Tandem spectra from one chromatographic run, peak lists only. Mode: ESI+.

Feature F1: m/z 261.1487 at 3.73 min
98.9757	100
99.9792	48
140.0006	64
141.0050	43
158.9957	14
159.0317	46
160.0011	21
160.0348	35
178.9576	22
201.0603	19

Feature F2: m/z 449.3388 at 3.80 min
59.0623	100
88.1116	2
350.3379	3
375.3211	2
377.2977	2
389.2570	7
399.3323	3
417.3394	8
417.3725	5
431.3888	6

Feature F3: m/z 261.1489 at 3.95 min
88.0774	11
98.9748	100
99.9771	64
140.0025	53
141.0031	20
158.9939	36
159.0323	21
160.0009	10
160.0377	41
219.1201	17

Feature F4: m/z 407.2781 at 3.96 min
128.9551	2
155.0109	2
283.2603	2
301.1444	2
347.3206	2
361.3535	2
363.2918	3
389.3407	3
389.8741	1
407.2769	100

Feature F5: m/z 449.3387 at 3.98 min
59.0621	100
375.3240	4
377.3089	1
389.3031	1
405.2549	2
414.2983	2
417.3358	5
431.3820	2
449.3401	65

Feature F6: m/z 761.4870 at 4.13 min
179.1063	6
184.0726	1
203.1419	1
219.1742	97
632.3336	2
688.3997	3
743.5474	1
744.4589	11
761.4847	100

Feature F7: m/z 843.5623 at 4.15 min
100.1121	6
184.0730	11
185.0766	2
674.4396	3
675.4424	9
783.4088	2
784.4568	1
807.5729	28
825.5815	36
843.5719	100

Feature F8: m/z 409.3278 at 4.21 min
95.0851	2
121.0985	2
149.0229	3
195.1232	2
349.3094	2
351.2575	1
377.3423	5
391.3286	4
391.3508	3
409.3269	100

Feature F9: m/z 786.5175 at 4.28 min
59.0626	6
88.1124	1
184.0721	18
193.1202	1
726.7274	1
727.0204	1
727.2476	1
768.5507	10
768.8283	1
786.5142	100

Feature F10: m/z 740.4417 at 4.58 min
88.1136	16
184.0723	1
266.9813	2
401.2136	3
447.1730	4
653.3354	46
678.8348	3
740.4376	100

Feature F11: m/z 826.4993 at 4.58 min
184.0742	4
261.1432	1
390.1653	2
608.3261	4
808.5768	15
809.4376	1
823.8477	2
826.4959	100

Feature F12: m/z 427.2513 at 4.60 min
88.1130	2
164.9841	8
178.9996	19
180.9792	4
194.9954	6
197.0104	4
247.0612	12
261.0804	4
344.9848	2
427.2507	100

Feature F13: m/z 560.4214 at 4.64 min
88.0771	5
88.1126	32
305.1355	2
361.1917	5
397.2934	4
417.2560	4
473.3172	11
495.0168	2
525.3756	4
560.4198	100

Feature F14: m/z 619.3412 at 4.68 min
223.0506	23
239.0466	11
241.0627	22
271.2077	66
279.1180	43
335.1748	19
431.1270	22
453.1207	22
509.1905	100
541.7365	24

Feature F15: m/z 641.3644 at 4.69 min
336.1795	2
455.1290	3
456.1323	2
510.1895	2
511.1908	6
512.1939	15
567.2522	5
568.2552	14
623.3167	4
624.3196	100

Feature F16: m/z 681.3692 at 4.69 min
215.1434	6
223.0521	10
271.2060	15
279.1151	16
335.1775	24
453.1228	22
509.1843	57
565.2472	68
621.3090	100
681.3696	4

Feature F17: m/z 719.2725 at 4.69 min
184.0734	5
223.0529	6
271.2047	5
279.1154	7
335.1783	3
397.0622	4
453.1228	13
509.1852	27
565.2476	5
719.2772	100

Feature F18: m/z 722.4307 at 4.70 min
100.1129	3
102.1286	24
335.1777	2
453.1230	2
509.1859	9
565.2459	7
621.3096	91
622.3105	2
623.3163	2
722.4244	100

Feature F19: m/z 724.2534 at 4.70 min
102.1281	13
103.1315	4
511.1893	4
567.2557	3
621.3098	7
622.3127	20
623.3149	52
667.2070	3
683.2294	100
724.2565	41

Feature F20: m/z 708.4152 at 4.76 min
88.0771	23
88.1136	100
335.1776	1
509.1854	5
565.2471	4
621.3102	41
706.1263	6

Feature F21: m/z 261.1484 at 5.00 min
98.9760	100
99.9797	35
140.0036	94
141.0051	25
159.0323	33
159.9965	27
160.0370	36
161.1009	18
177.0428	19
178.0477	24

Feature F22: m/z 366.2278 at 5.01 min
88.0760	31
88.1131	100
284.2924	2
349.2621	2
366.2278	7

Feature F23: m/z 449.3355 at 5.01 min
59.0644	100
59.0890	6
149.0232	53
389.0014	15
407.3561	16
431.3855	16
431.4220	11
449.3335	54

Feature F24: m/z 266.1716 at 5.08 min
122.0351	10
149.0228	79
150.0265	88
164.9552	4
165.0051	7
192.9592	5
196.1380	3
206.0882	10
224.1373	5
266.1721	100

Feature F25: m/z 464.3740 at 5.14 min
74.0979	51
109.1027	2
113.1357	2
149.0488	7
171.1383	13
464.3757	100

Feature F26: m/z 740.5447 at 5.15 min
88.0765	2
88.1136	7
184.0732	9
239.2380	2
413.2724	1
501.3629	4
653.4808	2
681.4646	2
722.5168	2
740.5435	100

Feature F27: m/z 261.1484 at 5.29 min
98.9757	100
99.9789	14
140.0047	17
141.0053	27
159.0334	33
159.9994	9
160.0389	16
201.0592	7

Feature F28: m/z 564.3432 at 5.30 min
161.0938	1
203.1408	3
219.1739	72
260.1636	22
346.1762	49
529.8875	1
532.4741	1
547.3320	3
562.5280	1
564.3425	100

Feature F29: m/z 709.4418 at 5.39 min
59.0636	3
88.1137	6
526.4550	11
526.4960	1
526.5151	2
622.3476	9
649.4962	4
650.4495	10
650.4994	8
709.4385	100

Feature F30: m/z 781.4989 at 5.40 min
129.1020	1
184.0741	1
540.4741	10
598.4886	1
640.4672	1
664.4655	30
721.2251	2
722.4885	2
723.5424	64
781.4988	100

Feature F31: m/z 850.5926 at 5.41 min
184.0730	19
667.4685	1
667.5198	5
791.4644	1
791.5134	8
832.5850	67
850.5922	100

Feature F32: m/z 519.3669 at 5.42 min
111.0458	3
129.0555	10
135.0811	6
151.0731	2
239.2343	7
367.2838	4
385.2935	30
432.3553	4
475.3839	4
519.3687	100

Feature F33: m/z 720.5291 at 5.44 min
100.1132	4
184.0730	29
500.4814	7
518.4918	7
519.4871	2
621.3426	19
690.9937	5
691.4977	3
718.2144	3
720.5320	100

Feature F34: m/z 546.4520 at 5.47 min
83.0873	4
100.1124	66
165.0883	2
291.2277	2
323.1989	2
447.3456	2
487.2780	21
528.4807	3
529.3694	14
546.4528	100

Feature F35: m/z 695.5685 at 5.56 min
86.0969	1
280.2597	1
482.4871	2
488.4814	2
506.4976	1
512.5009	16
580.5385	2
636.4915	31
693.3307	1
695.5652	100

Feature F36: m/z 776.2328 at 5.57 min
184.0712	38
281.0511	19
355.0692	34
371.1009	43
429.0886	30
445.1180	23
593.4565	52
717.4429	63
741.1911	23
776.2327	100

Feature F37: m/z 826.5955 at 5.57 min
184.0728	27
643.4675	9
767.4615	11
808.5836	100
826.5927	85

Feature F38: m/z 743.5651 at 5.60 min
184.0723	2
538.5171	1
560.4999	14
684.4907	18
741.1631	1
743.5641	100

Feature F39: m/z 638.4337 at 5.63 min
88.0779	6
88.1127	46
335.1791	5
439.1996	7
495.2635	4
509.1865	20
551.3288	6
565.2484	16
621.3103	78
638.4319	100

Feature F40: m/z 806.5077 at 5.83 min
184.0721	21
185.0733	1
370.1732	2
588.3409	2
623.4982	2
725.5575	1
726.5551	2
747.4940	2
803.9640	1
806.5101	100

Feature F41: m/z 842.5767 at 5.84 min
59.0629	8
184.0728	7
542.4860	2
725.5552	14
771.5729	2
783.4358	3
783.4928	4
802.5358	3
824.6188	14
842.5804	100

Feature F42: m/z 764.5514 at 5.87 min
184.0724	15
542.4927	3
579.5337	6
666.4825	5
667.4882	5
725.5538	11
726.5586	10
727.5664	5
734.5415	9
764.5554	100

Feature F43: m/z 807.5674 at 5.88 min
104.1069	1
184.0723	16
185.0760	2
542.4881	4
666.4813	8
725.5549	26
804.9589	1
807.5696	100

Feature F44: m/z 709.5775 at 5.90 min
125.0003	2
184.0732	19
264.2677	1
496.5055	2
502.4956	2
520.5049	1
526.5173	14
650.5085	30
707.2935	1
709.5827	100

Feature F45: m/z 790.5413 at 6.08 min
184.0730	4
369.3517	2
404.3912	1
585.4873	1
607.4689	12
649.5214	1
703.5751	1
731.4611	13
778.5342	1
790.5363	100

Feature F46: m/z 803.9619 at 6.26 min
86.0977	10
146.9815	6
184.0727	6
198.0886	5
489.2336	2
599.5019	9
621.4847	92
732.6086	6
745.4763	100
801.9619	4

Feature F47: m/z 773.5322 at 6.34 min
184.0729	4
185.0756	1
186.0786	1
195.0029	14
198.0889	2
503.2785	1
579.5330	9
601.5142	3
764.5819	1
773.5291	100

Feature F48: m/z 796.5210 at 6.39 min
162.9556	10
184.0731	100
185.0760	10
186.0784	4
198.0888	25
579.5341	15
580.5374	85
613.4584	5
737.4505	94
779.5625	12

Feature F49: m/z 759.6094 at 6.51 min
86.0978	2
125.0003	6
184.0734	100
185.0761	42
496.3401	1
497.3436	2
576.5078	1
757.1259	8

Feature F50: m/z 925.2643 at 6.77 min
355.0687	17
356.0689	13
371.0988	13
372.1009	11
429.0860	11
430.0897	10
445.1182	14
446.1229	10
890.2266	10
925.2703	100

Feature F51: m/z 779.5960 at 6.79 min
184.0721	7
185.0745	1
478.3256	3
504.3431	3
577.5223	1
590.5199	2
596.5354	9
705.4830	1
720.5267	11
779.5866	100

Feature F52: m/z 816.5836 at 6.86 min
184.0726	7
478.3284	3
504.3426	2
506.3594	3
550.3286	3
577.5145	1
611.5355	1
633.5197	4
757.5094	14
816.5782	100

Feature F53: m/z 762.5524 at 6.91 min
124.9998	3
184.0733	100
185.0761	41
186.0775	17
760.1381	5

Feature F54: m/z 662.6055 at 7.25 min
215.1434	2
223.0525	6
271.2066	4
279.1154	10
283.2628	4
297.1246	2
309.2781	27
343.0883	2
605.3179	3
662.6061	100

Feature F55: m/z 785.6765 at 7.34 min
124.9997	2
146.9818	4
184.0737	100
580.5375	6
601.5165	2
602.5203	14
725.5078	2
726.5115	23
767.6420	3
783.1220	2

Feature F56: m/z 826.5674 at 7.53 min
162.9557	8
184.0731	100
643.5082	4
767.4980	72
823.9623	4

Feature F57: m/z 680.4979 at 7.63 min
383.1413	1
439.2034	6
495.2668	24
551.3291	30
607.3917	40
663.4540	100

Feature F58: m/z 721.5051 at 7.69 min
59.0630	7
184.0733	1
353.2310	1
579.5363	1
580.5386	11
685.4362	1
719.2136	1
721.5069	100

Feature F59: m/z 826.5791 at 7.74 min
162.9548	6
184.0729	100
185.0757	6
621.5755	4
643.5573	14
767.4982	62
767.5482	22
808.6702	3

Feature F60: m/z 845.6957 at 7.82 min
184.0732	100
465.3425	11
662.5487	10
662.5655	10
785.5517	12
786.5466	88
787.6053	9
787.6640	9
789.6166	8
827.6995	15

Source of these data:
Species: Ovis aries
Treatment: untreated control
Dose: none
Material: plasma
Data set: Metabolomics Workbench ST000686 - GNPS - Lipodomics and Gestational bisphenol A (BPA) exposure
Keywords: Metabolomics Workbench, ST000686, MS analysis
